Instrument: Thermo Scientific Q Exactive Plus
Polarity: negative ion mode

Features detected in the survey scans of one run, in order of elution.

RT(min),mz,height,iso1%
10.92,481.3172,2.3e5,31
10.93,146.9660,5.7e5,-
10.95,423.2755,3.5e5,27
10.95,393.2649,2.3e5,26
10.95,315.1354,2.1e5,-
10.96,345.2284,3.4e5,20
10.96,437.2546,1.1e5,29
10.96,587.2878,3.7e5,36
10.96,465.1953,8.9e4,26
10.97,401.0880,8.9e4,22
10.98,517.2843,2.6e5,30
10.98,485.2217,1.7e5,26
10.99,639.3037,2.5e5,36
10.99,513.3438,2.2e5,30
10.99,465.3225,8.0e4,37
11.00,589.3037,3.3e5,36
11.00,321.1711,8.2e4,23
11.01,531.3001,1.6e5,30
11.01,537.2145,8.3e4,31
11.02,391.2493,4.3e5,27
11.02,553.3209,2.4e5,36
11.02,515.2688,1.6e5,28
11.03,467.2113,2.2e5,27
11.03,515.3051,3.0e5,34
11.03,641.3193,7.7e4,35
11.04,146.9661,6.1e5,-
11.04,403.2703,4.8e5,23
11.04,301.0721,4.3e5,18
11.05,483.3331,4.9e5,31
11.05,411.1850,4.5e5,23
11.05,297.1135,3.0e5,22
11.05,360.1093,1.1e5,19
11.06,283.1190,2.8e5,16
11.08,423.2755,4.5e5,27
11.08,315.1354,3.3e5,18
11.08,227.1291,2.3e5,13
11.08,479.3016,2.2e5,29
11.08,259.1818,1.0e5,-
11.08,397.1803,8.1e4,-
11.09,242.1764,5.2e5,13
